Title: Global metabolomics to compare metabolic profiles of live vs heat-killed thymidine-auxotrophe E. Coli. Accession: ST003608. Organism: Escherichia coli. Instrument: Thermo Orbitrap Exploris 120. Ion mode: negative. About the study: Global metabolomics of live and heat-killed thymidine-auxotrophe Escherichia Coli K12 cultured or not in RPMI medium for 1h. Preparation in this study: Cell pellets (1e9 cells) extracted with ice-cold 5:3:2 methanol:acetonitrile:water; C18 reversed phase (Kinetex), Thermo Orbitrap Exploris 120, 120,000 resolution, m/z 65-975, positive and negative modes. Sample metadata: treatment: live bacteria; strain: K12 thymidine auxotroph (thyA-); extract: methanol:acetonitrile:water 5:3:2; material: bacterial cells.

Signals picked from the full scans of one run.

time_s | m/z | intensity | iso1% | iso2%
190 | 538.396 | 1.3e5 | - | -
190 | 404.140 | 1.1e5 | - | -
190 | 141.017 | 1.1e5 | - | -
190 | 127.897 | 8.9e4 | - | -
190 | 331.062 | 6.3e4 | - | -
191 | 329.288 | 1.2e5 | - | -
191 | 169.389 | 1.0e5 | - | -
191 | 443.226 | 9.3e4 | - | -
191 | 281.129 | 7.4e4 | - | -
191 | 159.939 | 2.8e5 | - | -
191 | 539.390 | 1.5e5 | - | -
191 | 457.275 | 1.1e5 | - | -
191 | 828.568 | 8.1e4 | - | -
191 | 564.250 | 7.7e4 | - | -
191 | 691.574 | 4.9e5 | 65 | -
191 | 649.303 | 3.8e5 | - | -
191 | 112.999 | 2.1e5 | - | -
191 | 685.553 | 2.1e5 | - | -
191 | 688.564 | 1.7e5 | - | -
191 | 127.341 | 1.6e5 | - | -
191 | 248.582 | 1.5e5 | - | -
191 | 429.244 | 1.3e5 | - | -
191 | 119.947 | 1.3e5 | - | -
191 | 755.547 | 1.2e5 | - | -
191 | 336.966 | 1.1e5 | - | -
191 | 761.470 | 1.1e5 | - | -
191 | 695.542 | 1.1e5 | - | -
191 | 395.239 | 1.0e5 | - | -
191 | 413.231 | 9.3e4 | - | -
191 | 899.625 | 9.1e4 | - | -
191 | 719.346 | 8.4e4 | - | -
191 | 708.580 | 7.8e4 | - | -
191 | 503.227 | 7.4e4 | - | -
191 | 480.119 | 6.7e4 | - | -
191 | 611.384 | 1.3e5 | - | -
191 | 261.985 | 1.2e5 | - | -
191 | 160.937 | 1.0e5 | - | -
191 | 280.051 | 1.0e5 | - | -
192 | 667.243 | 6.9e5 | - | -
192 | 269.249 | 1.4e5 | - | -
192 | 331.284 | 1.4e5 | - | -
192 | 91.816 | 1.1e5 | - | -
192 | 74.027 | 9.4e4 | - | -
192 | 285.083 | 8.9e4 | - | -
192 | 648.308 | 3.6e5 | - | -
192 | 683.548 | 2.4e5 | - | -
192 | 389.292 | 1.5e5 | - | -
192 | 534.354 | 1.5e5 | - | -
192 | 389.327 | 1.3e5 | - | -
192 | 513.303 | 1.2e5 | - | -
192 | 299.045 | 1.2e5 | - | -
192 | 307.195 | 9.6e4 | - | -
192 | 403.138 | 4.4e5 | - | -
192 | 134.897 | 2.0e5 | - | -
192 | 72.943 | 1.8e5 | - | -
192 | 690.283 | 1.5e5 | - | -
192 | 366.222 | 1.3e5 | - | -
192 | 519.258 | 1.2e5 | - | -
192 | 725.283 | 1.2e5 | - | -
192 | 128.035 | 1.0e5 | - | -
192 | 631.365 | 8.8e4 | - | -
192 | 309.174 | 7.6e4 | - | -
193 | 845.591 | 2.0e5 | 62 | -
193 | 703.598 | 1.7e5 | - | -
193 | 824.647 | 1.1e5 | - | -
193 | 365.250 | 6.5e5 | - | -
193 | 369.269 | 4.5e5 | - | -
193 | 659.379 | 4.2e5 | - | -
193 | 547.235 | 1.3e5 | - | -
193 | 229.067 | 1.2e5 | - | -
193 | 525.357 | 1.1e5 | - | -
193 | 611.329 | 1.0e5 | - | -
193 | 255.088 | 1.1e5 | - | -
193 | 473.271 | 1.1e5 | - | -
193 | 156.866 | 9.3e4 | - | -
193 | 134.865 | 7.5e4 | - | -
193 | 775.486 | 6.7e4 | - | -
194 | 705.581 | 2.8e5 | - | -
194 | 91.816 | 1.1e5 | - | -
194 | 136.899 | 8.7e4 | - | -
194 | 410.294 | 8.3e4 | - | -
194 | 367.246 | 3.0e5 | - | -
194 | 93.001 | 9.6e4 | - | -
194 | 735.519 | 2.0e5 | - | -
194 | 127.341 | 1.6e5 | - | -
194 | 149.905 | 1.2e5 | - | -
194 | 793.400 | 1.0e5 | - | -
194 | 448.239 | 9.1e4 | - | -
194 | 127.897 | 8.2e4 | - | -
194 | 218.941 | 9.4e4 | - | -
194 | 661.358 | 8.6e4 | - | -
195 | 795.562 | 1.0e5 | - | -
195 | 313.165 | 9.0e4 | - | -
195 | 83.025 | 3.4e5 | - | -
195 | 657.456 | 1.3e5 | - | -
195 | 419.169 | 1.1e5 | - | -
195 | 75.009 | 8.5e4 | - | -
195 | 70.946 | 1.7e5 | - | -
195 | 162.866 | 1.5e5 | - | -
195 | 465.308 | 1.1e5 | - | -
195 | 349.073 | 1.1e5 | - | -
195 | 572.328 | 7.2e5 | - | -
195 | 65.260 | 2.8e5 | - | -
195 | 690.571 | 2.3e5 | - | -
195 | 792.404 | 1.4e5 | - | -
195 | 158.912 | 1.4e5 | - | -
195 | 398.258 | 1.1e5 | - | -
195 | 288.073 | 9.7e4 | - | -
195 | 788.553 | 8.4e4 | - | -
196 | 345.168 | 3.5e5 | - | -
196 | 154.869 | 1.6e5 | - | -
196 | 591.343 | 1.4e5 | - | -
196 | 169.389 | 1.3e5 | - | -
196 | 91.816 | 1.2e5 | - | -
196 | 97.328 | 8.2e4 | - | -
196 | 421.156 | 8.2e4 | - | -
196 | 343.041 | 8.0e4 | - | -
196 | 127.341 | 1.8e5 | - | -
196 | 753.590 | 1.4e5 | - | -
196 | 770.570 | 1.2e5 | - | -
196 | 504.211 | 9.6e4 | - | -
196 | 821.566 | 8.6e4 | - | -
196 | 393.278 | 7.2e5 | 29 | 29
196 | 269.249 | 1.7e5 | - | -
196 | 135.902 | 1.3e5 | - | -
196 | 197.077 | 1.2e5 | - | -
196 | 180.034 | 9.6e4 | - | -
196 | 747.619 | 1.3e5 | - | -
196 | 355.029 | 1.2e5 | - | -
196 | 704.593 | 1.2e5 | - | -
196 | 256.236 | 1.1e5 | - | -
196 | 519.258 | 9.8e4 | - | -
196 | 91.567 | 6.6e4 | - | -
196 | 171.103 | 6.4e4 | - | -
197 | 120.032 | 5.0e5 | - | -
197 | 686.557 | 8.2e4 | - | -
197 | 65.014 | 6.9e4 | - | -
197 | 169.388 | 1.1e5 | - | -
197 | 266.151 | 1.0e5 | - | -
197 | 281.129 | 8.6e4 | - | -
197 | 305.216 | 6.3e4 | - | -
197 | 369.268 | 6.2e5 | - | -
197 | 739.514 | 2.2e5 | - | -
197 | 592.336 | 1.2e5 | - | -
197 | 582.437 | 8.5e4 | - | -
198 | 694.547 | 1.3e5 | - | -
198 | 731.605 | 1.1e5 | - | -
198 | 407.266 | 1.1e5 | - | -
198 | 828.568 | 1.1e5 | - | -
198 | 443.225 | 9.5e4 | - | -
198 | 280.051 | 9.4e4 | - | -
198 | 367.246 | 3.3e5 | - | -
198 | 714.580 | 2.3e5 | - | -
198 | 650.305 | 1.8e5 | - | -
198 | 343.181 | 1.3e5 | - | -
198 | 783.575 | 1.2e5 | - | -
198 | 611.329 | 1.1e5 | - | -
198 | 146.035 | 1.1e5 | - | -
198 | 128.035 | 8.7e4 | - | -
198 | 680.478 | 8.3e4 | - | -
198 | 149.905 | 7.5e4 | - | -
198 | 383.238 | 5.9e4 | - | -
198 | 72.993 | 1.1e5 | - | -
198 | 816.496 | 1.1e5 | - | -
199 | 402.142 | 1.5e5 | - | -
199 | 345.174 | 1.3e5 | - | -
199 | 168.989 | 8.1e4 | - | -
199 | 547.235 | 1.5e5 | - | -
199 | 366.221 | 9.3e4 | - | -
199 | 715.583 | 4.6e5 | - | -
199 | 537.394 | 2.9e5 | - | -
199 | 91.317 | 2.6e5 | - | -
199 | 753.639 | 2.0e5 | - | -
199 | 236.096 | 1.5e5 | - | -
199 | 91.816 | 1.3e5 | - | -
199 | 761.472 | 1.1e5 | - | -
199 | 248.582 | 1.0e5 | - | -
199 | 715.511 | 9.2e4 | - | -
199 | 367.216 | 9.2e4 | - | -
199 | 493.367 | 8.5e4 | - | -
199 | 702.539 | 8.1e4 | - | -
199 | 91.567 | 7.3e4 | - | -
199 | 169.389 | 1.3e5 | - | -
199 | 82.972 | 1.2e5 | - | -
199 | 336.966 | 9.5e4 | - | -
199 | 731.543 | 8.8e4 | - | -
199 | 559.308 | 8.3e4 | - | -
199 | 480.118 | 7.3e4 | - | -
200 | 713.576 | 3.5e5 | - | -
200 | 677.580 | 2.1e5 | - | -
200 | 733.502 | 1.3e5 | - | -
200 | 824.647 | 1.1e5 | - | -
200 | 96.020 | 7.3e4 | - | -
200 | 160.038 | 2.0e5 | - | -
200 | 707.578 | 1.9e5 | - | -
200 | 797.556 | 1.1e5 | - | -
200 | 677.599 | 1.0e5 | - | -
200 | 162.866 | 9.6e4 | - | -
200 | 513.303 | 9.1e4 | - | -
200 | 523.341 | 8.7e4 | - | -
200 | 119.024 | 7.0e4 | - | -
200 | 149.905 | 6.9e4 | - | -
200 | 470.261 | 2.3e5 | - | -
200 | 349.073 | 1.2e5 | - | -
200 | 468.290 | 1.2e5 | - | -
200 | 573.331 | 1.1e5 | - | -
200 | 657.462 | 1.0e5 | - | -
201 | 134.897 | 1.3e5 | - | -
201 | 465.307 | 9.0e4 | - | -
201 | 280.974 | 8.2e4 | - | -
201 | 651.515 | 3.9e5 | - | -
201 | 701.539 | 1.3e5 | - | -
201 | 407.061 | 1.3e5 | - | -
201 | 256.236 | 1.2e5 | - | -
201 | 280.051 | 8.8e4 | - | -
201 | 84.615 | 4.7e5 | - | -
201 | 819.493 | 4.1e5 | 37 | 33
201 | 127.341 | 2.0e5 | - | -
201 | 84.727 | 1.7e5 | - | -
201 | 791.403 | 1.7e5 | - | -
201 | 298.157 | 1.2e5 | - | -
201 | 861.459 | 1.2e5 | - | -
201 | 396.296 | 9.6e4 | - | -
201 | 645.327 | 7.6e4 | - | -
202 | 344.175 | 6.8e5 | - | -
202 | 788.553 | 3.5e5 | - | -
202 | 435.164 | 2.0e5 | - | -
202 | 365.289 | 1.6e5 | - | -
202 | 366.222 | 1.5e5 | - | -
202 | 597.447 | 1.4e5 | - | -
202 | 584.401 | 8.7e4 | - | -
202 | 509.330 | 2.0e5 | - | -
202 | 407.266 | 1.1e5 | - | -
202 | 729.527 | 1.0e5 | - | -
202 | 738.519 | 2.5e5 | - | -
202 | 727.496 | 2.1e5 | - | -
202 | 311.981 | 1.4e5 | - | -
202 | 425.071 | 1.1e5 | - | -
202 | 525.201 | 9.7e4 | - | -
202 | 529.297 | 9.6e4 | - | -
202 | 240.077 | 9.1e4 | - | -
202 | 817.493 | 8.1e4 | - | -
202 | 88.004 | 7.9e4 | - | -
202 | 787.550 | 6.6e5 | - | -
202 | 711.569 | 2.9e5 | - | -
202 | 481.115 | 1.8e5 | - | -
202 | 604.355 | 1.1e5 | - | -
202 | 118.016 | 1.1e5 | - | -
202 | 429.245 | 9.6e4 | - | -
202 | 199.007 | 8.2e4 | - | -
203 | 705.571 | 3.5e5 | - | -
203 | 367.246 | 3.3e5 | - | -
203 | 752.589 | 3.2e5 | - | -
203 | 344.170 | 2.7e5 | - | -
203 | 725.499 | 2.3e5 | - | -
203 | 657.456 | 1.6e5 | - | -
203 | 160.937 | 9.9e4 | - | -
203 | 750.628 | 9.8e4 | - | -
203 | 702.540 | 8.9e4 | - | -
203 | 484.330 | 8.8e4 | - | -
203 | 278.188 | 6.9e4 | - | -
203 | 130.957 | 5.4e5 | - | -
203 | 539.390 | 1.5e5 | - | -
203 | 141.017 | 1.5e5 | - | -
203 | 280.047 | 1.4e5 | - | -
203 | 413.231 | 9.4e4 | - | -
203 | 365.240 | 8.7e4 | - | -
203 | 161.100 | 7.0e4 | - | -
203 | 75.009 | 6.7e4 | - | -
203 | 737.517 | 4.5e5 | - | -
203 | 389.293 | 1.6e5 | - | -
203 | 128.035 | 1.1e5 | - | -
204 | 420.154 | 2.7e5 | - | -
204 | 693.545 | 2.6e5 | - | -
204 | 526.377 | 1.8e5 | - | -
204 | 779.562 | 1.7e5 | - | -
204 | 87.009 | 1.6e5 | - | -
204 | 395.239 | 1.5e5 | - | -
204 | 753.590 | 1.1e5 | - | -
204 | 121.030 | 1.0e5 | - | -
204 | 415.292 | 9.1e4 | - | -
204 | 140.976 | 8.1e4 | - | -
204 | 751.586 | 5.7e5 | - | -
204 | 758.526 | 4.4e5 | - | -
204 | 91.317 | 2.3e5 | - | -
204 | 114.949 | 1.2e5 | - | -
204 | 453.271 | 1.1e5 | - | -
204 | 94.981 | 9.6e4 | - | -
204 | 438.307 | 9.0e4 | - | -
204 | 770.570 | 8.6e4 | - | -
204 | 161.914 | 8.3e4 | - | -
204 | 510.388 | 8.3e4 | - | -
204 | 708.560 | 1.4e5 | - | -
204 | 343.177 | 2.6e5 | - | -
204 | 703.599 | 2.2e5 | - | -
204 | 591.344 | 1.3e5 | - | -
204 | 248.582 | 1.3e5 | - | -
204 | 538.396 | 1.3e5 | - | -
204 | 695.542 | 1.2e5 | - | -
204 | 630.370 | 1.1e5 | - | -
204 | 675.534 | 8.2e4 | - | -
204 | 666.319 | 7.6e4 | - | -
204 | 480.118 | 6.1e4 | - | -
205 | 706.584 | 2.8e5 | - | -
205 | 781.568 | 1.8e5 | - | -
205 | 169.389 | 1.3e5 | - | -
205 | 382.263 | 1.1e5 | - | -
205 | 708.581 | 1.1e5 | - | -
205 | 136.026 | 1.1e5 | - | -
205 | 166.994 | 8.4e4 | - | -
205 | 725.283 | 7.7e4 | - | -
205 | 97.328 | 7.0e4 | - | -
205 | 821.647 | 4.2e5 | - | -
205 | 285.083 | 9.4e4 | - | -
205 | 704.591 | 8.1e4 | - | -
205 | 576.251 | 7.7e4 | - | -
205 | 753.548 | 3.4e5 | - | -
205 | 169.834 | 1.4e5 | - | -
205 | 458.261 | 1.2e5 | - | -
205 | 618.484 | 1.1e5 | - | -
205 | 728.498 | 9.9e4 | - | -
205 | 138.020 | 6.6e4 | - | -
205 | 369.268 | 5.6e5 | 12 | -
205 | 365.279 | 5.3e5 | - | -
205 | 677.587 | 3.2e5 | - | -
205 | 517.261 | 1.4e5 | - | -
205 | 734.436 | 1.4e5 | - | -
205 | 135.902 | 1.3e5 | - | -
205 | 846.595 | 1.2e5 | - | -
205 | 288.073 | 1.1e5 | - | -
205 | 592.336 | 1.1e5 | - | -
205 | 513.303 | 1.1e5 | - | -
205 | 179.071 | 7.5e4 | - | -
206 | 732.439 | 2.9e5 | - | -
206 | 714.508 | 2.1e5 | 44 | -
206 | 402.141 | 1.6e5 | - | -
206 | 729.527 | 1.2e5 | - | -
206 | 419.169 | 1.2e5 | - | -
206 | 266.151 | 1.1e5 | - | -
206 | 398.258 | 1.1e5 | - | -
206 | 793.401 | 9.3e4 | - | -
206 | 369.241 | 9.2e4 | - | -
206 | 293.063 | 7.5e4 | - | -
206 | 187.098 | 6.9e4 | - | -
206 | 720.600 | 6.5e5 | - | -
206 | 447.235 | 3.8e5 | - | -
206 | 677.512 | 3.3e5 | - | -
206 | 661.376 | 2.4e5 | - | -
206 | 583.399 | 2.0e5 | 47 | -
206 | 411.288 | 1.4e5 | - | -
206 | 447.244 | 1.4e5 | - | -
206 | 298.156 | 1.2e5 | - | -
206 | 587.324 | 1.1e5 | - | -
206 | 525.201 | 1.0e5 | - | -
206 | 489.265 | 1.0e5 | - | -
206 | 538.378 | 8.7e4 | - | -
206 | 109.016 | 8.4e4 | - | -
206 | 365.250 | 5.4e5 | - | -
206 | 108.902 | 3.5e5 | - | -
206 | 367.246 | 3.2e5 | - | -
206 | 710.566 | 2.0e5 | - | -
206 | 118.016 | 1.4e5 | - | -
206 | 361.278 | 1.2e5 | - | -
206 | 351.069 | 1.2e5 | - | -
206 | 72.993 | 8.4e4 | - | -
206 | 419.133 | 8.4e4 | - | -
206 | 377.299 | 8.1e4 | - | -
206 | 717.590 | 5.3e5 | 67 | -
206 | 705.581 | 3.4e5 | - | -
206 | 749.625 | 2.2e5 | - | -
206 | 770.571 | 1.1e5 | - | -
206 | 429.214 | 1.0e5 | - | -
206 | 309.174 | 1.0e5 | - | -
206 | 686.557 | 9.2e4 | - | -
206 | 280.051 | 8.7e4 | - | -
206 | 705.550 | 8.2e4 | - | -
207 | 712.573 | 2.7e5 | - | -
207 | 823.645 | 1.9e5 | - | -
207 | 899.624 | 1.0e5 | - | -
207 | 792.405 | 9.3e4 | - | -
207 | 218.941 | 9.0e4 | - | -
207 | 661.359 | 6.9e4 | - | -
207 | 437.304 | 3.9e5 | 29 | -
207 | 134.897 | 2.1e5 | - | -
207 | 162.866 | 1.1e5 | - | -
207 | 75.507 | 1.1e5 | - | -
207 | 306.201 | 8.4e4 | - | -
207 | 344.170 | 2.6e5 | - | -
207 | 110.976 | 1.7e5 | - | -
207 | 138.890 | 1.4e5 | - | -
207 | 256.236 | 1.4e5 | - | -
207 | 281.129 | 1.3e5 | - | -
207 | 169.389 | 1.2e5 | - | -
207 | 501.230 | 1.1e5 | - | -
207 | 413.231 | 1.1e5 | - | -
207 | 631.366 | 1.0e5 | - | -
207 | 365.294 | 9.9e4 | - | -
207 | 821.567 | 9.2e4 | - | -
207 | 748.622 | 7.9e4 | - | -
207 | 365.232 | 6.9e4 | - | -
